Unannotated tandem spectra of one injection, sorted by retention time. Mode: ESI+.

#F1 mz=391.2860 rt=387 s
strong (>30%): 391.283
medium (5-30%): 389.264 389.160 388.085 374.295 367.174 354.094 351.234 332.160 317.022 293.154 287.096 280.138 241.162 231.067 223.075 185.128 185.025 151.011 149.020 135.116 131.086

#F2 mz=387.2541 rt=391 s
strong (>30%): 387.251
medium (5-30%): 385.234
weak (<5%): 385.146 370.711 344.700 341.209 339.203 307.122 253.092 233.111 231.198 223.158 211.054 196.035 179.104 177.051 161.133 148.057 144.090 133.060 131.093 125.095

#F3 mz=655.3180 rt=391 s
strong (>30%): 655.312 595.291
medium (5-30%): 614.262 596.293 564.698 564.282 539.227 439.261 424.204 415.169 385.245 341.206 327.235 311.160 298.243 297.238 294.929 283.214 193.120 188.149 149.135 117.069

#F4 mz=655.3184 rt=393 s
strong (>30%): 655.312
medium (5-30%): 637.293 628.282 597.305 596.290 595.291 568.474 567.248 539.222 535.382 535.268 496.238 481.216 416.017 403.292 365.111 363.189 339.242 273.147 239.090 237.137 213.077

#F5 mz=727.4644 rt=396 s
strong (>30%): 727.458
medium (5-30%): 725.437 643.216 435.299 411.156 388.259 387.246 386.241 379.170 367.137 357.207 353.140 343.152 340.189 334.195 301.141 225.833 209.164 181.099 169.086 165.101 148.065

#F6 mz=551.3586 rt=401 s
strong (>30%): 551.354
medium (5-30%): 480.847 439.261 426.125 419.226 418.199 407.158 391.295 361.238 309.120 305.140 289.099 288.923 287.146 247.130 240.894 199.149 199.073 190.925 172.065 135.051 131.088

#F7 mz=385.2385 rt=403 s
strong (>30%): 385.235
medium (5-30%): 383.217 177.051
weak (<5%): 383.275 358.203 351.171 309.228 299.161 297.000 296.171 295.983 277.135 258.164 257.129 253.120 237.078 234.987 179.061 178.101 162.067 145.110 141.072

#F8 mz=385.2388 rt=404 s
strong (>30%): 385.235
weak (<5%): 383.331 383.214 365.175 289.184 286.941 266.058 263.991 259.153 257.116 221.174 217.083 207.099 205.194 185.134 182.167 176.085 167.094 167.070 147.006 121.085 119.089

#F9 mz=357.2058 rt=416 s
strong (>30%): 357.208 355.281
medium (5-30%): 355.342 355.220 341.205 283.151 274.124 271.129 269.703 253.197 243.216 222.154 210.060 205.953 191.091 191.070 190.097 173.090 151.035 130.117 123.121 117.035

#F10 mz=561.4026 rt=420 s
strong (>30%): 561.397 270.315
medium (5-30%): 546.589 542.067 519.503 482.673 471.142 439.386 433.159 423.241 345.222 341.214 311.251 275.126 271.331 265.160 251.183 223.155 163.153 161.100 136.054 127.075

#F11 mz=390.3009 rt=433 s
strong (>30%): 312.258 311.255
medium (5-30%): 390.299 388.258 372.334 372.286 361.197 350.105 333.308 330.277 306.069 303.217 297.165 261.206 260.189 209.141 209.107 201.080 173.132 159.116 150.099 120.090

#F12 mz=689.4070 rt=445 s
strong (>30%): 401.214
medium (5-30%): 687.340 626.338 451.281 447.719 404.308 402.217 400.746 399.293 387.890 373.199 349.294 333.174 316.221 312.261 311.255 277.198 272.171 240.017 234.121 181.083 163.041

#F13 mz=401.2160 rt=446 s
strong (>30%): 401.211
medium (5-30%): 399.308 399.199 378.214 371.328 356.202 342.214 341.206 325.269 321.239 299.215 286.307 276.198 226.953 225.125 222.089 217.114 205.196 191.172 147.119 137.134 121.102

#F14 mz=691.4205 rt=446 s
strong (>30%): 402.218 401.210 311.255
medium (5-30%): 689.387 603.947 582.238 456.079 405.310 404.311 404.207 403.208 391.154 371.168 340.189 312.255 291.127 281.102 276.194 234.106 149.064 135.083 106.040

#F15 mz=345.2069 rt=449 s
strong (>30%): 345.203
medium (5-30%): 326.137 307.142 290.200 258.948 257.161 256.105 253.082 243.210 231.137 229.197 223.170 212.110 192.943 185.225 179.082 175.112 169.100 133.106 131.125 91.059
weak (<5%): 139.115

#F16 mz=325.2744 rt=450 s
strong (>30%): 325.272
medium (5-30%): 278.184 277.179
weak (<5%): 323.257 323.216 300.968 278.903 262.151 253.919 250.187 242.035 241.152 232.173 223.173 203.174 195.083 182.833 179.144 145.101 143.082 137.061 119.091

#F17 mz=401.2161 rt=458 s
strong (>30%): 401.213 399.308
medium (5-30%): 399.375 382.312 381.201 372.222 368.881 337.159 325.273 317.206 317.167 315.139 297.076 286.311 286.216 283.246 215.150 214.911 175.075 147.078 105.073 93.067

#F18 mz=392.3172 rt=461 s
strong (>30%): 392.314 221.175
medium (5-30%): 375.308 374.302 357.172 347.320 293.154 290.209 278.166 276.193 250.210 250.180 249.206 236.165 220.168 207.156 178.116 167.110 122.055
weak (<5%): 251.095 215.148 170.983

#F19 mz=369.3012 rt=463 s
strong (>30%): 369.298
medium (5-30%): 367.221 367.150 228.203 201.106
weak (<5%): 367.400 367.350 352.323 330.132 321.268 283.127 249.118 233.123 225.038 223.108 222.006 200.147 192.035 174.029 143.127 121.006 93.068

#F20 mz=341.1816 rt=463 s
strong (>30%): 341.177
medium (5-30%): 333.224 310.185 303.238 286.789 249.083 232.094 229.160 205.057 160.992
weak (<5%): 301.217 263.129 257.186 237.134 211.067 176.056 167.110 165.022 145.098 117.071 110.974 107.086

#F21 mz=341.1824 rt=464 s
strong (>30%): 341.177
medium (5-30%): 303.229 145.098
weak (<5%): 339.194 267.206 265.186 251.097 243.070 239.032 215.069 183.030 175.152 171.038 169.024 166.026 165.022 162.140 155.090 151.041 110.979 105.026 105.001

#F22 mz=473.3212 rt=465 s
strong (>30%): 341.179
medium (5-30%): 360.196 359.186 345.172 343.183 342.182 304.234 303.233 201.160 173.131 145.101 133.101 131.085 119.084
weak (<5%): 382.199 221.158 193.123 189.163 175.150 157.103 147.115 135.115

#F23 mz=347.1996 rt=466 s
strong (>30%): 347.196
medium (5-30%): 345.238 327.232 304.230 264.189 157.101 151.098 145.102 137.099
weak (<5%): 310.189 233.154 209.127 173.124 171.114 158.103 153.089 149.130 145.082 144.089 143.087 142.158 138.094

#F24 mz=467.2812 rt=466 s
strong (>30%): 467.277
medium (5-30%): 341.208
weak (<5%): 465.276 450.254 428.021 425.292 423.284 419.157 382.255 365.225 343.215 342.216 325.215 260.157 231.083 215.133 188.149 183.079 159.098 143.070 121.111 115.073

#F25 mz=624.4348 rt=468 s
strong (>30%): 347.196 341.178
medium (5-30%): 621.368 621.315 465.243 417.293 348.197 343.220 342.183 325.201 323.205 304.236 303.229 303.162 262.177 223.165 221.135 217.266 215.113 175.147 161.135 149.093

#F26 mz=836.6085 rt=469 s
strong (>30%): 467.276
medium (5-30%): 702.875 469.321 469.283 468.277 467.159 458.186 455.298 441.316 415.214 404.332 392.317 391.177 357.168 346.169 341.215 341.175 262.206 229.151 217.067 203.055 187.110

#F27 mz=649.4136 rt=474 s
strong (>30%): 348.199 347.195
medium (5-30%): 609.265 591.291 513.834 489.298 448.262 417.268 401.152 362.268 355.162 349.203 344.181 343.224 341.176 323.196 311.262 291.181 265.205 173.132 169.102 159.121

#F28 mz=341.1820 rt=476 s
strong (>30%): 339.288
medium (5-30%): 324.329 323.165 295.144 273.175 263.121 261.079 255.014 235.106 231.071 223.072 214.016 207.031 184.038 179.037 175.110 171.012 166.038 157.096 149.013 145.065 120.106

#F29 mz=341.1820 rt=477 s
strong (>30%): 341.179 339.288
medium (5-30%): 338.385 325.951 325.193 316.034 314.698 304.171 290.163 284.173 277.165 267.186 262.145 243.083 199.155 196.070 188.078 181.118 163.153 144.054 143.082 99.077

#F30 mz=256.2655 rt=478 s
strong (>30%): 256.262
medium (5-30%): 224.173 211.027 206.029 197.076 186.183 177.172 173.931 130.119 125.043 118.090 102.089
weak (<5%): 241.001 240.264 239.120 238.069 214.016 213.920 188.980 178.993 142.072 127.072

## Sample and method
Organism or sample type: Cyanobacteria
MS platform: maXis
Preparation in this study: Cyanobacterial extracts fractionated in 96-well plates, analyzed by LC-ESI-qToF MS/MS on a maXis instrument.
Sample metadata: method: LC-ESI-qToF MS/MS, maXis
Data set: Cyanobacteria
MassIVE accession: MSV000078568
